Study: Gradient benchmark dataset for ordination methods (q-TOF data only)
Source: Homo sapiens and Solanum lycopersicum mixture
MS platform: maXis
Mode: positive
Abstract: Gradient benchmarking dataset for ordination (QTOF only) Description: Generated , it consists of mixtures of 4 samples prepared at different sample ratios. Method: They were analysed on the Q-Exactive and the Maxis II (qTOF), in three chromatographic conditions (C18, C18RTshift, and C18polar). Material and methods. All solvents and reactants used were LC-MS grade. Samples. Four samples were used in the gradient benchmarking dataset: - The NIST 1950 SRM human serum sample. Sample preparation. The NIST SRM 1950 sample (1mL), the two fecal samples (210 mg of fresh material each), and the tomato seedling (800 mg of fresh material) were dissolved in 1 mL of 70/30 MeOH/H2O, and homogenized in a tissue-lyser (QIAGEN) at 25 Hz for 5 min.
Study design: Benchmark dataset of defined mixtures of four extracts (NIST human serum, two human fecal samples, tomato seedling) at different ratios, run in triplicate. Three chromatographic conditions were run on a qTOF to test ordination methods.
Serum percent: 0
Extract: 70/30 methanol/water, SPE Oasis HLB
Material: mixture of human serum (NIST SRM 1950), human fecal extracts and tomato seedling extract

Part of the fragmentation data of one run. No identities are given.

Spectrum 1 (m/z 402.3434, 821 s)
[177.091, 100] / [137.058, 86] / [138.066, 45] / [136.051, 38] / [191.106, 11] / [163.077, 10] / [150.066, 10] / [149.090, 7] / [159.076, 6] / [108.054, 5]
[151.075, 5] / [109.067, 5] / [192.109, 4] / [178.091, 4] / [121.066, 4] / [247.944, 4] / [123.042, 4] / [149.058, 3] / [153.049, 3] / [117.962, 3]
[110.063, 3] / [400.359, 3] / [316.320, 3] / [343.228, 3]

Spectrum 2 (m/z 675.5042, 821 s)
[375.252, 100] / [376.251, 17] / [673.481, 11] / [323.253, 9] / [321.243, 6] / [125.132, 4] / [113.060, 4]

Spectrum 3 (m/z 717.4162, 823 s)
[702.401, 100] / [669.404, 81] / [670.409, 47] / [703.405, 38] / [497.276, 24] / [402.289, 18] / [687.415, 15] / [717.419, 11] / [671.417, 11] / [481.250, 10]
[514.247, 9] / [228.148, 8] / [498.282, 7] / [403.294, 7] / [704.406, 6] / [688.416, 6] / [613.339, 5] / [416.312, 5] / [715.510, 4] / [441.210, 4]
[702.285, 4] / [591.361, 3] / [535.282, 3] / [360.244, 3] / [714.532, 3] / [655.383, 3] / [417.298, 3] / [661.440, 3]

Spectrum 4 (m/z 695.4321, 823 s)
[535.294, 100] / [591.357, 90] / [647.422, 53] / [479.234, 48] / [536.299, 43] / [648.430, 41] / [592.358, 35] / [509.245, 22] / [423.174, 20] / [453.189, 12]
[480.236, 11] / [537.310, 9] / [593.361, 8] / [649.429, 8] / [565.317, 7] / [424.178, 6] / [527.250, 5] / [403.200, 5] / [591.286, 5] / [510.254, 5]
[367.107, 5] / [495.259, 5] / [301.250, 4] / [551.332, 4] / [633.405, 4] / [147.077, 4] / [634.409, 4] / [415.240, 4]

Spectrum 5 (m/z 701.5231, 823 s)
[401.266, 100] / [402.270, 24] / [641.516, 22] / [699.524, 14] / [417.259, 13] / [573.485, 13] / [642.511, 9] / [323.256, 8] / [177.158, 6] / [335.259, 6]
[138.136, 6] / [165.122, 5] / [418.258, 5] / [671.382, 5] / [401.220, 5] / [297.165, 5] / [644.509, 4] / [698.502, 4] / [193.091, 4] / [445.262, 4]
[261.218, 4] / [420.274, 4] / [190.904, 4] / [163.145, 3] / [672.372, 3] / [671.455, 3] / [163.068, 3] / [403.279, 3]

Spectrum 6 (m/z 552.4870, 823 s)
[262.253, 100] / [250.254, 21] / [263.249, 14] / [107.084, 11] / [280.262, 9] / [550.630, 6] / [282.276, 5] / [94.066, 5] / [272.252, 4] / [121.099, 4]
[233.224, 4] / [234.230, 3] / [308.153, 3] / [95.085, 3] / [281.143, 3] / [264.264, 2]

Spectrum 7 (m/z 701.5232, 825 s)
[401.266, 100] / [701.533, 93] / [402.271, 23] / [323.256, 7] / [641.505, 4] / [403.271, 4] / [599.500, 3] / [699.523, 3] / [125.020, 3] / [671.382, 3]
[417.258, 2] / [698.526, 2] / [522.517, 2] / [324.251, 2] / [574.482, 1] / [321.239, 1] / [699.427, 1] / [598.479, 1] / [133.100, 1] / [600.500, 1]
[121.099, 1] / [355.069, 1]

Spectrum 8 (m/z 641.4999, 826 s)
[237.221, 100] / [266.247, 63] / [294.244, 57] / [145.060, 47] / [381.275, 34] / [399.282, 23] / [238.223, 22] / [312.255, 21] / [106.051, 16] / [163.073, 15]
[267.247, 13] / [219.216, 10] / [284.262, 10] / [313.256, 8] / [295.246, 7] / [135.116, 7] / [280.260, 6] / [641.509, 6] / [400.287, 5] / [282.240, 5]
[111.119, 5] / [251.237, 5] / [308.255, 5] / [146.062, 5] / [187.075, 5] / [123.114, 5] / [111.079, 5] / [116.031, 4]

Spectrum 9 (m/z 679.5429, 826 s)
[301.252, 100] / [319.262, 35] / [113.059, 32] / [219.210, 20] / [302.253, 19] / [245.226, 11] / [283.241, 11] / [147.117, 10] / [205.159, 9] / [133.099, 9]
[223.170, 9] / [121.099, 9] / [135.115, 8] / [95.049, 8] / [175.148, 7] / [171.117, 7] / [107.049, 7] / [320.265, 7] / [109.100, 7] / [183.137, 7]
[149.133, 7] / [145.099, 6] / [161.132, 6] / [187.145, 6] / [135.080, 6] / [175.114, 5] / [177.163, 5] / [159.115, 5]

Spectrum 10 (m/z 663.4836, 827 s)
[495.266, 100] / [551.327, 51] / [439.205, 28] / [496.270, 26] / [576.460, 21] / [552.328, 16] / [383.139, 12] / [607.393, 11] / [440.204, 11] / [421.271, 10]
[577.469, 7] / [171.119, 6] / [608.371, 6] / [403.248, 5] / [497.281, 5] / [301.254, 5] / [495.198, 5] / [128.031, 5] / [307.105, 5] / [558.446, 4]
[319.264, 4] / [435.285, 4] / [496.213, 3] / [422.267, 3] / [133.097, 3] / [141.090, 3] / [149.132, 3] / [660.499, 3]

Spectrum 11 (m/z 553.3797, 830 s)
[262.253, 100] / [280.263, 20] / [250.255, 19] / [553.385, 18] / [263.258, 17] / [550.616, 9] / [147.113, 8] / [251.253, 7] / [219.214, 7] / [94.058, 5]
[350.294, 5] / [108.081, 5] / [105.052, 5] / [105.072, 5] / [551.298, 5]

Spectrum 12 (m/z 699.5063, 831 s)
[401.266, 100] / [321.240, 48] / [402.269, 20] / [322.246, 9] / [597.488, 5] / [125.019, 5] / [401.206, 4] / [403.269, 3] / [697.495, 3] / [415.248, 3]
[598.489, 2] / [341.248, 2] / [573.496, 2] / [319.256, 2] / [417.257, 1] / [323.247, 1] / [640.499, 1] / [649.431, 1] / [641.503, 1] / [299.240, 1]
[621.477, 1] / [339.142, 1] / [642.525, 1]

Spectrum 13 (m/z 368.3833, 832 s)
[130.158, 100] / [312.326, 62] / [256.253, 19] / [200.202, 17] / [109.103, 14] / [102.089, 13] / [313.324, 11]

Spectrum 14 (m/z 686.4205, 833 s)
[573.481, 100] / [574.496, 85] / [684.536, 75] / [575.509, 73] / [263.232, 72] / [112.999, 68] / [170.037, 57] / [683.556, 57] / [169.024, 49] / [313.275, 45]
[239.123, 44] / [123.039, 43] / [261.218, 42] / [81.064, 39] / [215.177, 38] / [149.129, 38] / [571.478, 36] / [107.086, 34] / [264.250, 33] / [237.108, 32]
[195.071, 31]

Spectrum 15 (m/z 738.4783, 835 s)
[623.390, 100] / [511.263, 98] / [567.327, 87] / [679.449, 52] / [624.388, 44] / [568.331, 32] / [439.202, 31] / [512.263, 26] / [495.267, 24] / [454.297, 15]
[647.423, 12] / [680.464, 11] / [493.241, 11] / [569.334, 10] / [591.363, 10] / [549.300, 9] / [551.333, 9] / [401.270, 9] / [736.551, 9] / [661.444, 8]
[496.279, 8] / [513.240, 8] / [304.266, 8] / [440.208, 8] / [625.377, 7] / [535.285, 7] / [441.203, 7] / [607.390, 6]

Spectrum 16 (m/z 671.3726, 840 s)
[669.504, 100] / [113.059, 26] / [355.066, 25] / [319.225, 23] / [299.064, 22] / [334.277, 22] / [610.491, 21] / [669.432, 21] / [237.106, 19] / [539.298, 18]
[277.131, 17] / [158.078, 17] / [175.132, 17]

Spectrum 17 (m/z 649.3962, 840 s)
[537.277, 100] / [593.338, 81] / [387.171, 79] / [363.171, 53] / [538.280, 37] / [594.339, 30] / [307.107, 29] / [481.216, 24] / [331.112, 22] / [388.177, 21]
[495.262, 19] / [443.236, 16] / [419.238, 15] / [482.212, 15] / [647.419, 13] / [439.206, 13] / [175.112, 11] / [364.178, 10] / [332.110, 9] / [539.286, 9]
[389.176, 8] / [251.047, 8] / [496.246, 7] / [367.107, 6] / [537.190, 6] / [420.234, 6] / [479.233, 5] / [308.109, 5]

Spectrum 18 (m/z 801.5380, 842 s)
[801.546, 100] / [521.307, 28] / [522.310, 8] / [632.492, 6] / [123.118, 6] / [124.084, 5] / [383.199, 5] / [195.143, 5] / [123.077, 4]

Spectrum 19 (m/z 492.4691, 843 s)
[208.206, 100] / [236.242, 16] / [209.209, 13] / [226.211, 10] / [196.206, 8] / [489.369, 6] / [227.224, 6] / [192.156, 5]

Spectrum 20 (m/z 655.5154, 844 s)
[145.060, 100] / [280.264, 90] / [308.256, 75] / [251.239, 58] / [395.288, 38] / [233.226, 36] / [413.302, 33] / [309.260, 30] / [106.049, 21] / [326.275, 17]
[163.071, 17] / [298.270, 17] / [414.307, 15] / [121.101, 15] / [109.099, 12] / [312.258, 11] / [281.262, 11] / [123.114, 10] / [396.293, 10] / [252.238, 8]
[146.065, 8] / [177.166, 7] / [637.525, 7] / [330.267, 6] / [149.132, 6] / [234.231, 6] / [151.146, 6] / [193.196, 6]

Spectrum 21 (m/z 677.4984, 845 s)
[677.507, 100] / [435.284, 17] / [590.478, 13] / [549.314, 10] / [436.281, 7] / [605.379, 6] / [591.478, 5] / [493.262, 5] / [128.029, 5] / [659.496, 4]
[495.271, 4] / [348.254, 4] / [551.331, 3] / [437.192, 3] / [439.210, 3] / [674.505, 3] / [661.429, 2] / [550.316, 2] / [567.322, 2] / [110.020, 2]
[437.291, 2] / [592.495, 2] / [660.495, 2] / [572.464, 2] / [675.510, 2] / [674.574, 2] / [511.261, 1] / [662.433, 1]

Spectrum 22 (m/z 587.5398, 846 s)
[558.020, 100] / [557.959, 62] / [475.995, 47] / [100.076, 36] / [560.041, 34] / [246.919, 30] / [559.020, 29] / [149.131, 29] / [125.132, 28] / [586.026, 27]

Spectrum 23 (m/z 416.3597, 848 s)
[151.075, 100] / [150.068, 21] / [191.106, 20] / [416.364, 14] / [152.081, 11] / [177.087, 7] / [205.124, 7] / [173.097, 5] / [164.084, 4] / [119.080, 4]
[122.071, 3] / [163.074, 3] / [192.108, 3] / [178.091, 2] / [137.053, 2] / [153.081, 2] / [123.085, 2] / [176.085, 2] / [193.155, 2] / [165.059, 2]
[133.064, 2] / [181.086, 2] / [110.105, 2]

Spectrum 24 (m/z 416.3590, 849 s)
[151.074, 100] / [191.106, 24] / [150.067, 22] / [152.079, 16] / [416.364, 16] / [177.090, 6] / [122.071, 4] / [123.078, 4] / [164.082, 3] / [163.074, 3]
[192.111, 2] / [205.124, 2] / [137.058, 2] / [119.084, 2] / [107.048, 2] / [163.111, 2] / [135.079, 1] / [153.086, 1] / [173.099, 1] / [176.080, 1]

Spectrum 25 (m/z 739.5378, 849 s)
[739.547, 100] / [461.285, 28] / [462.284, 9] / [567.323, 6] / [647.413, 6] / [623.388, 6] / [637.517, 4] / [679.528, 4] / [511.248, 4] / [304.262, 4]
[123.041, 3] / [195.095, 3] / [648.440, 3] / [737.524, 3] / [638.523, 3] / [119.082, 2] / [679.439, 2] / [251.129, 2] / [193.080, 2] / [592.376, 2]
[512.257, 2] / [568.338, 2] / [662.531, 2] / [569.303, 2] / [536.312, 2] / [241.187, 2] / [323.290, 2] / [263.237, 2]

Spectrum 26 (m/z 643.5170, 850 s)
[323.257, 100] / [343.263, 46] / [179.064, 45] / [479.225, 42] / [107.084, 40] / [167.138, 38] / [201.164, 37] / [535.296, 36] / [279.117, 35] / [301.247, 32]

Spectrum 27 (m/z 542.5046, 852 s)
[270.280, 100] / [252.268, 82] / [524.502, 74] / [271.281, 24] / [272.260, 23] / [256.263, 21] / [311.297, 18] / [540.538, 18] / [525.511, 17] / [284.296, 17]
[240.268, 15] / [253.271, 12] / [506.474, 12] / [237.224, 9] / [283.263, 9] / [95.084, 9] / [507.495, 8] / [109.102, 8] / [264.982, 6] / [238.984, 6]
[197.081, 6] / [288.282, 6] / [149.094, 5] / [280.258, 5] / [304.973, 5] / [522.527, 5] / [137.134, 5] / [274.279, 5]

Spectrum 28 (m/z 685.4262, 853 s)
[685.432, 100] / [573.481, 10] / [683.530, 8] / [119.080, 6] / [169.026, 5] / [683.443, 5] / [137.101, 4] / [211.090, 4] / [263.242, 4] / [137.057, 4]
[80.049, 3] / [313.690, 3] / [553.325, 3] / [575.500, 3] / [669.509, 3] / [369.303, 3]

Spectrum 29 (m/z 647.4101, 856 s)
[535.294, 100] / [591.358, 76] / [536.299, 39] / [479.234, 37] / [592.364, 33] / [645.533, 18] / [423.173, 14] / [537.276, 12] / [480.237, 11] / [644.517, 9]
[425.151, 8] / [481.223, 8] / [363.173, 6] / [367.106, 6] / [177.085, 6] / [208.111, 6] / [536.259, 5] / [115.073, 5] / [169.034, 5] / [425.117, 5]
[225.087, 5] / [265.121, 5] / [311.142, 5] / [322.180, 5] / [593.362, 5] / [157.107, 5] / [437.301, 5] / [587.508, 5]

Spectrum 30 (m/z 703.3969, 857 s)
[671.384, 100] / [672.388, 45] / [701.431, 35] / [685.401, 19] / [483.231, 17] / [646.380, 12] / [645.363, 12] / [673.386, 11] / [686.398, 7] / [277.061, 7]
[631.320, 5] / [575.497, 5] / [700.419, 4] / [165.087, 4] / [175.146, 4] / [621.423, 4] / [627.350, 4] / [643.522, 4] / [656.348, 4] / [701.564, 4]
[647.327, 4] / [127.079, 4] / [135.116, 3] / [481.232, 3] / [573.477, 3] / [221.110, 3] / [395.229, 3] / [655.343, 3]

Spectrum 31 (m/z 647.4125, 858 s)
[535.296, 100] / [591.359, 76] / [479.234, 43] / [592.364, 40] / [536.298, 36] / [423.171, 14] / [480.236, 11] / [537.304, 7] / [593.368, 5] / [367.103, 5]
[424.181, 5] / [481.232, 3] / [385.191, 2] / [645.509, 2] / [403.210, 2] / [209.081, 2] / [423.125, 2] / [347.141, 2] / [404.205, 2] / [480.184, 2]
[538.306, 1] / [237.122, 1] / [291.082, 1] / [369.186, 1] / [592.826, 1] / [585.533, 1] / [479.301, 1] / [121.102, 1]

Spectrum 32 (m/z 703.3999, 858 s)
[671.384, 100] / [672.386, 43] / [703.405, 23] / [685.395, 15] / [701.427, 15] / [645.362, 13] / [673.396, 12] / [483.227, 8] / [686.402, 6] / [646.369, 6]
[631.325, 4] / [293.097, 4] / [655.354, 4] / [277.066, 4] / [497.280, 3] / [627.356, 3] / [575.516, 3] / [481.255, 3] / [605.380, 3] / [629.356, 3]
[645.294, 3] / [484.234, 2] / [497.251, 2] / [687.410, 2] / [647.359, 2] / [277.249, 2] / [661.446, 2] / [418.277, 2]

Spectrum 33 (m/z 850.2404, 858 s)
[355.069, 100] / [299.062, 53] / [359.028, 47] / [371.102, 36] / [356.071, 31] / [223.064, 29] / [285.009, 25] / [429.088, 23] / [357.068, 18] / [281.050, 12]
[360.027, 12] / [300.063, 10] / [430.090, 10] / [373.088, 10] / [225.043, 10] / [372.101, 9] / [445.115, 9] / [297.079, 8] / [361.027, 8] / [224.065, 8]
[239.094, 8] / [341.015, 7] / [167.054, 7] / [301.059, 7] / [431.088, 7] / [149.042, 6] / [267.001, 5] / [415.035, 5]

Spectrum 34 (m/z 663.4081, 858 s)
[495.264, 100] / [551.325, 38] / [496.269, 32] / [439.204, 32] / [607.371, 26] / [552.329, 23] / [608.383, 11] / [383.136, 10] / [493.249, 8] / [497.269, 5]
[440.199, 5] / [511.257, 4] / [549.321, 4] / [305.095, 4] / [606.380, 4] / [379.179, 3] / [553.334, 3] / [82.076, 3] / [327.077, 3] / [163.067, 2]
[609.364, 2] / [553.299, 2] / [622.022, 2] / [347.260, 2] / [97.059, 2] / [363.166, 2] / [384.145, 2] / [440.166, 2]

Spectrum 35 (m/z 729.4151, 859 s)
[647.424, 100] / [648.423, 81] / [685.431, 64] / [591.364, 46] / [535.298, 32] / [683.424, 32] / [686.439, 28] / [592.361, 26] / [536.292, 21] / [649.427, 21]
[684.419, 15] / [687.432, 14] / [480.242, 13] / [110.103, 13] / [95.087, 12] / [139.081, 11] / [599.503, 11] / [537.301, 10] / [593.362, 10] / [221.113, 10]
[685.354, 10] / [195.142, 10] / [608.358, 9]

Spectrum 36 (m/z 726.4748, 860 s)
[685.436, 100] / [647.420, 85] / [648.425, 50] / [686.438, 39] / [591.361, 38] / [552.331, 31] / [496.272, 29] / [495.262, 26] / [535.296, 23] / [607.381, 15]
[551.334, 14] / [683.417, 12] / [687.446, 12] / [608.393, 12] / [605.372, 12] / [664.457, 12] / [599.501, 11] / [592.366, 11] / [662.440, 10] / [536.300, 10]
[623.387, 10] / [663.446, 9] / [649.434, 9] / [687.412, 8] / [439.196, 8] / [479.238, 7] / [495.225, 7] / [440.202, 7]

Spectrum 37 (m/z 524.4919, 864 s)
[264.267, 100] / [265.271, 22] / [282.279, 21] / [252.266, 10] / [237.105, 5] / [253.272, 5] / [481.240, 5] / [242.240, 5] / [252.237, 4] / [521.258, 4]
[283.278, 4] / [153.055, 4] / [95.083, 3]

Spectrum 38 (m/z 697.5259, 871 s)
[335.252, 100] / [695.528, 75] / [495.268, 47] / [261.220, 41] / [647.417, 41] / [303.270, 40] / [573.488, 36] / [637.516, 36] / [417.284, 31] / [535.308, 31]
[177.082, 31] / [511.261, 30] / [627.523, 29] / [575.511, 28] / [215.177, 28] / [315.232, 28] / [229.157, 27]

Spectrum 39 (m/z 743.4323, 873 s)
[743.439, 100] / [741.462, 15] / [702.401, 5] / [181.018, 4] / [527.276, 4] / [474.290, 4] / [267.119, 4] / [381.240, 4]

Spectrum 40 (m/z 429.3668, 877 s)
[165.090, 100] / [205.122, 20] / [177.091, 16] / [191.106, 14] / [149.094, 10] / [163.107, 10] / [166.093, 8] / [175.111, 8] / [164.084, 8] / [137.097, 7]
[219.137, 6] / [206.123, 6] / [192.112, 5] / [107.085, 4] / [177.132, 4] / [427.301, 4] / [203.146, 4] / [136.087, 4] / [201.123, 4] / [187.111, 4]
[220.142, 4] / [275.204, 4] / [233.147, 3] / [135.084, 3] / [189.095, 3] / [247.167, 3] / [121.061, 3] / [215.143, 3]

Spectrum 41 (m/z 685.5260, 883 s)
[682.549, 100] / [683.544, 72] / [323.251, 29] / [404.288, 26] / [403.291, 24] / [403.239, 22] / [575.508, 21] / [195.098, 20] / [573.486, 19] / [574.466, 18]
[239.243, 17] / [209.080, 17] / [353.138, 16] / [353.176, 16] / [386.289, 15] / [655.373, 14]

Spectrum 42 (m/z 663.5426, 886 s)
[495.263, 100] / [551.327, 37] / [439.203, 30] / [607.388, 22] / [496.269, 20] / [303.269, 16] / [552.329, 11] / [111.118, 11] / [440.210, 9] / [107.085, 8]
[661.485, 8] / [285.262, 8] / [81.030, 7] / [497.281, 7] / [135.116, 7] / [109.100, 6] / [131.083, 6] / [193.090, 6] / [173.133, 5] / [383.132, 5]
[607.340, 5] / [165.086, 5] / [83.085, 5] / [661.550, 5] / [163.069, 5] / [323.148, 5] / [608.428, 4] / [215.182, 4]

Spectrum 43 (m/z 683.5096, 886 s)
[683.519, 100] / [401.264, 78] / [681.505, 60] / [321.238, 46] / [323.254, 17] / [402.274, 15] / [322.241, 12] / [621.479, 11] / [623.499, 11] / [303.266, 8]
[625.515, 8] / [385.271, 7] / [341.248, 7] / [135.116, 7] / [622.490, 7] / [123.115, 6] / [386.274, 6] / [680.539, 5] / [113.059, 5] / [237.180, 5]
[187.153, 5] / [495.263, 5] / [626.521, 5] / [403.283, 5] / [285.262, 5] / [663.453, 5] / [197.020, 5] / [291.156, 5]

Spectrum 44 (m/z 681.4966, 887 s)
[401.267, 100] / [681.505, 65] / [402.269, 27] / [321.243, 11] / [341.247, 4] / [551.340, 4] / [319.266, 4] / [679.534, 4] / [579.479, 3] / [495.266, 3]
[403.264, 3] / [496.292, 3] / [402.210, 3] / [621.493, 2] / [111.115, 2] / [203.142, 2] / [568.326, 2] / [322.248, 2] / [109.096, 2] / [335.152, 2]
[623.487, 2]

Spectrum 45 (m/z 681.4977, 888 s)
[401.266, 100] / [681.505, 65] / [402.268, 25] / [125.019, 5] / [579.482, 3] / [403.277, 3] / [607.395, 1] / [495.266, 1] / [402.172, 1] / [551.327, 1]

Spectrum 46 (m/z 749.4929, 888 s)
[681.504, 100] / [401.263, 67] / [682.512, 54] / [402.264, 25] / [683.515, 13] / [148.995, 9] / [681.428, 8] / [682.415, 7] / [403.286, 7] / [709.403, 6]
[711.376, 5] / [97.067, 5] / [419.154, 5] / [747.366, 4] / [553.723, 4]

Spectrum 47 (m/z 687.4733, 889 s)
[685.434, 100] / [301.255, 28] / [685.565, 17] / [684.504, 16] / [375.184, 15] / [373.182, 12] / [235.067, 12] / [684.556, 11] / [435.207, 11] / [209.052, 9]
[437.203, 9] / [183.026, 8] / [149.128, 8] / [95.051, 8] / [241.040, 8] / [113.060, 7] / [237.075, 7] / [245.216, 7] / [205.161, 7] / [349.187, 6]
[335.162, 6] / [223.075, 6] / [330.165, 6] / [225.029, 6] / [227.058, 6] / [439.217, 6] / [199.145, 6] / [333.155, 6]

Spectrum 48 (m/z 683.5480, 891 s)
[401.264, 100] / [681.505, 92] / [683.557, 49] / [402.271, 30] / [403.269, 7] / [579.478, 4] / [681.439, 3] / [125.023, 3] / [573.482, 3] / [191.104, 2]
[321.248, 2] / [181.090, 2] / [123.036, 2] / [341.244, 2] / [513.234, 2] / [664.456, 2] / [495.282, 2] / [223.098, 2]

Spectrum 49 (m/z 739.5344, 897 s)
[593.450, 100] / [679.536, 96] / [627.453, 66] / [205.116, 50] / [720.574, 48] / [737.398, 48] / [468.305, 46]

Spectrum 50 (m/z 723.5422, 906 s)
[723.551, 100] / [445.293, 32] / [685.436, 17] / [361.273, 12] / [446.296, 8] / [362.274, 5] / [686.439, 3] / [663.526, 3] / [148.996, 2] / [607.396, 2]
[551.332, 2] / [495.270, 2] / [661.438, 2] / [721.548, 2] / [721.452, 1] / [597.487, 1] / [251.123, 1] / [552.328, 1] / [309.167, 1] / [493.233, 1]
[446.208, 1] / [608.401, 1] / [664.531, 1] / [447.295, 1] / [465.239, 1]

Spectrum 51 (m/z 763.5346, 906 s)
[401.265, 100] / [403.282, 77] / [703.512, 30] / [237.102, 28] / [301.258, 27] / [174.058, 26] / [197.079, 26] / [402.273, 25] / [162.055, 24]
